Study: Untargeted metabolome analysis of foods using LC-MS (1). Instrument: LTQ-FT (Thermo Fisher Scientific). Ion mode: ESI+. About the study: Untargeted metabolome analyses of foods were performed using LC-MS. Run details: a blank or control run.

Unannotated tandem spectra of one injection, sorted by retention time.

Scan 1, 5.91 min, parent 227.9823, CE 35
[186.966, 10000]
[204.811, 155]
[210.059, 630]

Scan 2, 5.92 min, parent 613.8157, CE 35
[198.976, 4390]
[355.321, 3362]
[357.242, 5630]
[378.996, 1166]
[409.702, 3774]
[473.107, 4692]
[501.597, 7383]
[555.531, 6963]
[568.341, 1273]
[572.198, 2571]
[590.431, 10000]
[591.560, 958]
[596.099, 3406]

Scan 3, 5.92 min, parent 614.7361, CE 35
[266.291, 4814]
[362.274, 10000]
[470.809, 1985]
[551.061, 945]
[568.344, 7651]
[578.342, 1309]
[597.162, 1992]

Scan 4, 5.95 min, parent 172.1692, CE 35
[95.044, 156]
[107.090, 116]
[113.019, 103]
[125.865, 296]
[127.994, 110]
[130.886, 10000]
[148.966, 199]
[154.006, 2029]

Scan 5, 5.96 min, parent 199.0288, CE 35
[78.965, 568]
[80.913, 538]
[82.890, 1069]
[92.963, 784]
[97.011, 1616]
[106.943, 923]
[111.020, 2133]
[114.007, 663]
[138.130, 656]
[153.059, 482]
[157.941, 10000]
[163.176, 818]
[171.073, 594]
[180.866, 2834]

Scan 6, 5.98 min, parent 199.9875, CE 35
[158.924, 10000]
[176.875, 141]

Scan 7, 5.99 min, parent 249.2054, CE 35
[100.996, 465]
[114.854, 2786]
[117.018, 644]
[158.990, 143]
[165.188, 188]
[172.867, 10000]
[175.035, 814]
[193.126, 671]
[204.051, 199]
[206.978, 203]
[207.884, 177]
[221.163, 338]
[226.959, 162]
[230.736, 777]

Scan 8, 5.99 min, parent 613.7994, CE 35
[393.197, 2412]
[415.604, 10000]
[491.265, 6411]
[585.799, 1813]

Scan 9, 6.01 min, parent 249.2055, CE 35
[114.877, 2142]
[116.946, 1305]
[161.204, 184]
[173.014, 10000]
[174.974, 1433]
[193.072, 345]
[207.918, 148]
[208.945, 119]
[221.144, 101]
[231.009, 580]

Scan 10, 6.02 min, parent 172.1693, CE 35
[112.964, 207]
[127.151, 105]
[130.881, 10000]
[153.981, 1256]
[154.920, 237]

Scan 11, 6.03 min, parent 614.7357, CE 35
[306.567, 10000]
[559.335, 7422]

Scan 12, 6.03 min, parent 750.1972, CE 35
[457.160, 7077]
[464.161, 3058]
[499.285, 4814]
[507.945, 10000]
[729.643, 5818]

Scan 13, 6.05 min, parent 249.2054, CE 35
[100.896, 294]
[110.845, 150]
[114.937, 1689]
[133.109, 125]
[172.933, 10000]
[174.859, 1020]
[179.038, 134]
[187.935, 139]
[193.167, 314]
[203.013, 410]
[205.174, 176]
[208.900, 166]
[231.004, 1404]
[232.105, 257]

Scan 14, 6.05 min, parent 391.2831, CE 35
[124.957, 192]
[148.897, 10000]
[150.016, 1937]
[166.916, 1243]
[258.113, 398]
[261.987, 814]
[279.075, 4321]
[280.056, 3013]
[302.725, 313]
[351.001, 1351]
[352.167, 605]

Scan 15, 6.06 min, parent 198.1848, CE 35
[68.941, 2021]
[81.021, 2651]
[82.910, 4966]
[86.005, 1777]
[93.003, 2922]
[94.891, 4285]
[96.956, 8535]
[107.036, 5220]
[110.948, 4238]
[114.039, 5376]
[121.038, 4224]
[157.010, 10000]
[180.051, 4309]
[181.117, 2101]

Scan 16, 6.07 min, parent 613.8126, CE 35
[213.088, 3223]
[242.749, 2893]
[403.919, 3679]
[458.138, 7036]
[479.890, 2913]
[482.222, 3967]
[526.504, 4553]
[579.987, 7280]
[584.110, 7041]
[595.605, 10000]

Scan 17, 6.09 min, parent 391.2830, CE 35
[149.002, 10000]
[150.011, 4768]
[167.856, 1002]
[251.152, 833]
[260.975, 1359]
[261.750, 3896]
[278.988, 5024]
[280.067, 8330]
[333.238, 389]
[337.821, 433]
[346.179, 1034]
[347.122, 677]
[373.987, 1493]
[375.223, 734]

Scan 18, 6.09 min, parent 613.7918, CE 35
[175.101, 2156]
[371.431, 1251]
[381.466, 1000]
[415.157, 5015]
[555.057, 1615]
[560.435, 10000]
[580.863, 2029]
[595.470, 1172]
[596.196, 2532]

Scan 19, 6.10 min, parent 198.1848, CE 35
[69.007, 2852]
[81.047, 2920]
[82.958, 2844]
[86.022, 2693]
[95.054, 2137]
[97.009, 5811]
[106.972, 5366]
[109.060, 2461]
[111.016, 4551]
[120.912, 1556]
[123.012, 1533]
[139.019, 1670]
[157.008, 10000]
[167.080, 1460]

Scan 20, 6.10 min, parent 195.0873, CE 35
[88.930, 587]
[109.909, 343]
[133.033, 807]
[133.902, 173]
[135.064, 155]
[138.037, 10000]
[148.904, 231]
[151.107, 580]
[153.805, 684]
[163.007, 265]
[177.100, 1483]
[179.151, 127]

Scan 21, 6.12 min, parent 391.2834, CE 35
[148.909, 10000]
[150.040, 5205]
[166.888, 2734]
[260.062, 771]
[279.213, 4431]
[279.991, 1940]
[302.919, 773]
[325.200, 849]
[333.247, 349]
[349.176, 853]
[351.076, 839]
[357.063, 654]
[374.108, 1163]
[375.100, 2048]

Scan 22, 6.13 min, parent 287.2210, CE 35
[100.964, 1039]
[111.060, 799]
[147.092, 624]
[174.964, 740]
[193.148, 605]
[198.828, 934]
[201.029, 1499]
[213.191, 1465]
[222.969, 1141]
[225.089, 3984]
[240.950, 651]
[245.993, 3594]
[257.158, 1166]
[269.143, 10000]

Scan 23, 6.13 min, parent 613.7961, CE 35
[222.726, 2869]
[346.543, 5693]
[357.057, 10000]
[507.396, 1688]
[567.259, 5288]

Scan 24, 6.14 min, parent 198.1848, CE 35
[80.943, 2900]
[82.963, 6689]
[92.979, 2373]
[95.052, 1934]
[96.974, 5415]
[107.044, 6299]
[108.890, 1652]
[110.960, 1583]
[114.072, 2321]
[125.145, 2062]
[128.108, 1533]
[142.139, 1672]
[156.839, 10000]
[180.078, 3770]

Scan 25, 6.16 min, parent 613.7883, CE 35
[183.117, 2598]
[285.134, 1230]
[349.389, 1197]
[415.415, 1832]
[455.343, 1115]
[507.461, 1287]
[546.899, 2056]
[551.952, 1509]
[581.151, 1198]
[592.838, 10000]
[596.576, 1471]
[600.889, 4990]

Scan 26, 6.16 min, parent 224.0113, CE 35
[97.882, 130]
[103.967, 118]
[174.989, 213]
[179.888, 210]
[182.946, 10000]
[200.837, 420]
[203.157, 108]
[207.226, 2322]
[208.097, 304]
[211.979, 118]

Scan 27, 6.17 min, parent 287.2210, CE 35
[163.028, 901]
[170.172, 954]
[175.081, 2358]
[182.866, 1978]
[187.190, 1067]
[188.958, 914]
[199.026, 3535]
[225.095, 1068]
[229.160, 923]
[240.935, 1049]
[245.878, 2861]
[247.014, 1327]
[259.166, 1989]
[269.213, 10000]

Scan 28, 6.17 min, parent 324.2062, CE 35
[213.098, 137]
[243.031, 112]
[268.161, 2588]
[269.194, 10000]
[279.188, 197]
[284.166, 113]
[289.014, 305]
[307.196, 349]

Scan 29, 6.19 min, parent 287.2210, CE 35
[82.998, 1034]
[99.086, 844]
[161.088, 1652]
[163.138, 873]
[175.155, 1227]
[186.988, 710]
[189.069, 1359]
[199.179, 657]
[214.101, 947]
[224.972, 1442]
[241.104, 6328]
[246.015, 2084]
[266.935, 4421]
[269.248, 10000]

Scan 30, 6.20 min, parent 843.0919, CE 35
[425.369, 4314]
[656.542, 4741]
[785.439, 10000]

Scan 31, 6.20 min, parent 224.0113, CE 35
[136.986, 332]
[149.167, 440]
[154.878, 153]
[182.934, 10000]
[196.068, 273]
[200.808, 442]
[206.150, 526]
[207.124, 4563]
[208.105, 975]

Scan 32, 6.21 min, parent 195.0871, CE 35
[88.942, 1985]
[95.071, 447]
[133.010, 1225]
[137.982, 10000]
[139.094, 801]
[151.126, 735]
[152.975, 855]
[154.019, 640]
[177.135, 2791]
[189.130, 249]

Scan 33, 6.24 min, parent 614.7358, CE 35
[279.082, 1508]
[371.759, 2903]
[390.457, 1643]
[410.045, 4675]
[412.387, 4829]
[473.345, 1799]
[475.386, 9907]
[477.055, 2159]
[547.044, 5820]
[569.237, 1893]
[595.931, 1348]
[597.216, 10000]

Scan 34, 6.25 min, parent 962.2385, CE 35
[335.874, 10000]
[905.521, 5083]

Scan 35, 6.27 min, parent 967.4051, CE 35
[840.104, 10000]
[869.067, 7236]
[925.746, 5425]
[940.039, 1188]
[958.643, 3665]

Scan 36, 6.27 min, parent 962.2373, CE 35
[540.146, 1197]
[794.942, 6460]
[915.437, 10000]
[933.064, 2415]

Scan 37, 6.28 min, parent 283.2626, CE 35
[89.000, 1808]
[106.959, 723]
[108.911, 1610]
[134.997, 954]
[146.105, 3193]
[149.100, 562]
[177.130, 508]
[183.060, 1259]
[191.232, 825]
[224.022, 660]
[227.237, 900]
[237.090, 995]
[241.969, 3540]
[265.050, 10000]

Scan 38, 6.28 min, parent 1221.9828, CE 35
[452.836, 579]
[766.403, 706]
[778.178, 1757]
[866.286, 706]
[878.233, 2808]
[879.170, 413]
[890.129, 3335]
[978.055, 2654]
[990.120, 5835]
[991.361, 1064]
[1090.094, 10000]
[1091.279, 2155]
[1190.278, 639]
[1203.255, 609]

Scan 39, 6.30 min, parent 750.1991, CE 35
[690.334, 10000]

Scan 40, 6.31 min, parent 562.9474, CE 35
[527.062, 5469]
[544.792, 10000]

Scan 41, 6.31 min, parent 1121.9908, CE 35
[656.301, 238]
[678.255, 862]
[765.763, 290]
[779.023, 165]
[850.126, 390]
[878.061, 2656]
[879.277, 447]
[889.915, 1561]
[890.524, 156]
[891.199, 526]
[970.249, 494]
[989.966, 10000]
[991.073, 1229]
[1083.404, 248]

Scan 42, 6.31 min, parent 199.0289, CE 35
[68.987, 815]
[83.007, 2137]
[84.997, 604]
[95.042, 1353]
[97.047, 1754]
[100.027, 826]
[111.022, 1605]
[113.961, 357]
[121.114, 1328]
[142.158, 381]
[156.159, 421]
[157.868, 10000]
[180.112, 713]
[181.002, 1676]

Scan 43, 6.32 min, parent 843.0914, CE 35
[632.559, 10000]
[796.778, 9717]

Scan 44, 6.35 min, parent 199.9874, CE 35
[158.977, 10000]
[176.936, 367]

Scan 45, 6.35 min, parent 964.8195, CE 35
[404.339, 10000]
[650.477, 6323]
[838.905, 7959]

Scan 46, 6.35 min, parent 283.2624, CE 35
[129.073, 345]
[133.056, 510]
[135.054, 360]
[167.170, 536]
[169.035, 498]
[177.082, 2361]
[191.049, 629]
[195.025, 757]
[222.981, 819]
[241.283, 742]
[241.943, 2234]
[247.276, 3088]
[259.721, 368]
[265.201, 10000]

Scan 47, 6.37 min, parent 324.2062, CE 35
[212.132, 352]
[268.163, 10000]

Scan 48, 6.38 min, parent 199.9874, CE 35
[158.938, 10000]
[182.117, 208]

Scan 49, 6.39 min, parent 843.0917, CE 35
[576.187, 633]
[775.761, 10000]

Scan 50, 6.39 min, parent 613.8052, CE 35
[279.198, 3074]
[327.073, 10000]

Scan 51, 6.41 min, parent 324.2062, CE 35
[212.089, 202]
[268.171, 10000]

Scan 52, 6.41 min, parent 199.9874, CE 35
[158.906, 10000]
[182.269, 213]

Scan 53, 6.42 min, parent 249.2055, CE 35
[114.916, 3047]
[116.936, 1704]
[132.848, 259]
[172.972, 10000]
[174.967, 948]
[189.003, 103]
[193.037, 109]
[202.949, 386]
[206.979, 148]
[207.871, 424]
[210.917, 200]
[220.996, 288]
[226.895, 193]
[231.034, 1532]

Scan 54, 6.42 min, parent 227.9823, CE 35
[186.914, 10000]
[198.016, 122]
[204.833, 105]

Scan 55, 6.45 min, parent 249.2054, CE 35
[101.050, 820]
[114.864, 2810]
[116.846, 1041]
[161.023, 203]
[172.873, 10000]
[175.001, 1167]
[191.124, 446]
[193.105, 467]
[203.095, 687]
[206.155, 195]
[208.906, 208]
[213.949, 252]
[220.779, 242]
[230.945, 1421]

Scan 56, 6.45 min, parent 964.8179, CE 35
[495.046, 6479]
[846.717, 10000]
[874.950, 4487]

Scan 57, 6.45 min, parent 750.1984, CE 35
[601.474, 4255]
[620.622, 1306]
[703.747, 10000]

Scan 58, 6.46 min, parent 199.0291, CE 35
[95.022, 532]
[100.060, 867]
[107.095, 1158]
[109.996, 385]
[111.027, 516]
[112.980, 378]
[120.875, 961]
[124.058, 375]
[134.937, 455]
[135.968, 371]
[156.126, 323]
[157.949, 10000]
[163.137, 1201]
[180.954, 767]

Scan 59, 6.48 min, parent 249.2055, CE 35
[114.885, 2612]
[116.924, 807]
[159.166, 203]
[165.063, 121]
[172.885, 10000]
[175.069, 356]
[176.995, 103]
[193.207, 234]
[202.971, 787]
[206.915, 280]
[207.857, 126]
[212.884, 140]
[221.001, 136]
[230.837, 1213]

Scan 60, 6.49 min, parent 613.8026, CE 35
[356.094, 7705]
[544.164, 10000]
[595.725, 2986]

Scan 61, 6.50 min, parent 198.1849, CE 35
[68.975, 1680]
[72.056, 795]
[81.018, 836]
[83.044, 2800]
[97.073, 3799]
[100.011, 1049]
[111.016, 1511]
[113.992, 2445]
[121.024, 4158]
[142.096, 789]
[156.901, 10000]
[163.168, 1040]
[170.106, 697]
[179.932, 3167]

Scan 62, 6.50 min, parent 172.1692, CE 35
[130.868, 10000]
[144.055, 204]
[153.975, 1792]
[154.886, 229]

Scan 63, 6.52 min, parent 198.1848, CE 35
[68.937, 1694]
[70.927, 1722]
[80.925, 4019]
[82.898, 4714]
[92.972, 2206]
[96.954, 5850]
[99.982, 1951]
[106.963, 3157]
[114.155, 2769]
[121.089, 2347]
[140.146, 1641]
[156.844, 10000]
[163.011, 3357]
[180.009, 4397]

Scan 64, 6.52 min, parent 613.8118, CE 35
[223.136, 1631]
[287.107, 6201]
[357.326, 2810]
[415.251, 1875]
[437.417, 4326]
[455.227, 5732]
[521.405, 2881]
[524.549, 3281]
[525.872, 3022]
[568.096, 10000]
[576.574, 4683]

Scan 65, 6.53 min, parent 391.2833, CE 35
[148.974, 10000]
[149.954, 3193]
[167.058, 2135]
[167.947, 2002]
[248.158, 572]
[260.171, 797]
[260.837, 1691]
[278.870, 1716]
[280.018, 4258]
[290.012, 695]
[347.153, 1091]
[351.213, 1510]
[373.989, 751]
[375.218, 1757]

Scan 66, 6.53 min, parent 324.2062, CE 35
[212.230, 240]
[213.043, 201]
[268.177, 3501]
[269.232, 10000]
[307.140, 432]
[309.326, 119]

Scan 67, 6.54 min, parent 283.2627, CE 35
[88.916, 1942]
[133.093, 2974]
[135.071, 3047]
[163.156, 1237]
[165.120, 4165]
[177.055, 4617]
[195.233, 2515]
[199.119, 1049]
[232.091, 1033]
[241.182, 3425]
[241.963, 10000]
[255.221, 3442]
[264.773, 6689]
[267.280, 1737]

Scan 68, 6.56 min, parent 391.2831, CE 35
[149.009, 8896]
[149.982, 10000]
[167.066, 6299]
[255.716, 1122]
[261.715, 964]
[266.054, 1379]
[278.874, 3210]
[279.966, 8682]
[312.107, 591]
[346.055, 1032]
[374.842, 972]

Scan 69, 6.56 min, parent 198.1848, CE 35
[80.938, 2126]
[83.051, 5576]
[85.988, 2026]
[93.080, 1949]
[94.993, 3572]
[96.887, 10000]
[99.973, 4524]
[107.044, 6045]
[110.877, 2764]
[121.129, 4707]
[125.065, 3411]
[135.055, 2184]
[156.904, 9365]
[179.968, 5288]

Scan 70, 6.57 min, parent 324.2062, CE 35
[212.134, 193]
[213.185, 201]
[265.291, 112]
[268.267, 3467]
[269.263, 10000]
[289.021, 268]
[307.305, 251]
[310.858, 113]

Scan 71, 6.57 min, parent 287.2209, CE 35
[124.934, 377]
[160.953, 308]
[182.954, 563]
[185.115, 756]
[213.160, 859]
[223.096, 565]
[225.200, 1837]
[245.952, 1306]
[250.910, 308]
[258.801, 2485]
[263.812, 1351]
[269.111, 10000]

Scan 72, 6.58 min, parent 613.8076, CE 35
[359.132, 1548]
[443.256, 2998]
[455.387, 10000]
[503.066, 6982]
[503.794, 1423]
[572.828, 1331]
[578.012, 3271]
[595.722, 1467]
[596.892, 5156]

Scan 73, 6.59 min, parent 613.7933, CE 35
[394.707, 10000]
[433.394, 8438]
[455.111, 6455]
[508.924, 2496]
[555.709, 4163]
[567.921, 2496]
[572.003, 4092]
[605.900, 6006]

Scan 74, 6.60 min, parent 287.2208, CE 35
[161.050, 2179]
[169.111, 1445]
[171.896, 1401]
[208.891, 1597]
[214.148, 2771]
[223.904, 2812]
[224.948, 704]
[226.977, 3557]
[241.132, 2932]
[245.926, 1625]
[269.229, 10000]

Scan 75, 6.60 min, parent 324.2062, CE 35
[213.108, 167]
[265.741, 102]
[268.115, 1998]
[269.183, 10000]
[307.134, 210]

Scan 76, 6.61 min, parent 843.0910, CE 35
[796.598, 10000]

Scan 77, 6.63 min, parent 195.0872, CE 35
[88.973, 1238]
[124.885, 227]
[132.974, 1649]
[138.007, 10000]
[138.980, 201]
[151.103, 396]
[153.868, 531]
[163.094, 142]
[176.918, 1114]

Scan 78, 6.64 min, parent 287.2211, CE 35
[148.095, 1104]
[159.117, 1455]
[174.835, 724]
[182.916, 833]
[183.849, 942]
[198.967, 3264]
[224.862, 2438]
[226.060, 1859]
[229.174, 1033]
[231.046, 1954]
[241.199, 4780]
[246.053, 2798]
[264.012, 928]
[269.168, 10000]

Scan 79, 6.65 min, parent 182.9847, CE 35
[141.939, 10000]
[162.221, 216]
[164.984, 175]

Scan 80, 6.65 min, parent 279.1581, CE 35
[148.898, 2001]
[151.059, 142]
[166.916, 1663]
[174.974, 140]
[181.033, 253]
[201.254, 145]
[204.921, 10000]
[209.225, 242]
[218.135, 135]
[219.092, 136]
[221.076, 614]
[233.140, 1257]
[252.122, 127]
[261.187, 1689]

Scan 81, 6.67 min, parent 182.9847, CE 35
[141.842, 10000]
[164.905, 163]

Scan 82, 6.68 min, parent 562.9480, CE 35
[264.886, 1421]
[447.349, 5840]
[507.327, 10000]
[521.606, 9634]
[547.159, 1556]
[549.031, 1733]

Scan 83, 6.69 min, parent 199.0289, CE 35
[81.072, 896]
[82.873, 1017]
[85.978, 847]
[96.889, 2510]
[100.114, 853]
[109.093, 418]
[109.940, 482]
[110.947, 1748]
[128.102, 875]
[135.014, 550]
[152.888, 941]
[157.928, 10000]
[163.168, 486]
[181.018, 3613]

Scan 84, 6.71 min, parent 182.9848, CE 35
[141.840, 10000]
[165.037, 179]

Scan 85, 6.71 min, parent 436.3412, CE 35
[148.905, 501]
[213.045, 218]
[236.238, 160]
[242.899, 158]
[260.105, 727]
[322.952, 134]
[330.776, 198]
[382.168, 126]
[391.026, 10000]
[394.939, 903]
[400.849, 639]
[418.333, 876]
[419.208, 432]
[428.120, 188]

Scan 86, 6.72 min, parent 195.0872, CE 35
[88.887, 673]
[106.870, 315]
[109.952, 105]
[132.992, 1288]
[135.163, 178]
[138.036, 10000]
[149.040, 192]
[151.013, 562]
[153.861, 375]
[167.039, 275]
[176.975, 864]

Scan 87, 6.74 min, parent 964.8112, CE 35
[613.980, 4670]
[685.612, 3198]
[838.425, 10000]
[935.989, 8228]
[946.600, 6245]

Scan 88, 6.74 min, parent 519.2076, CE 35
[192.949, 2163]
[281.185, 8242]
[478.021, 5796]
[496.255, 8696]
[501.484, 10000]
[502.342, 978]
[510.135, 2162]

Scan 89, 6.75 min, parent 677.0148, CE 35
[614.431, 3806]
[659.439, 10000]

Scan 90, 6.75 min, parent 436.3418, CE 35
[273.206, 507]
[279.217, 410]
[350.125, 224]
[389.773, 966]
[391.079, 10000]
[391.734, 1294]
[395.229, 520]
[395.980, 263]
[397.734, 350]
[412.876, 745]
[418.946, 1132]
[419.711, 210]

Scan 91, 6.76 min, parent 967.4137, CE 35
[372.364, 10000]
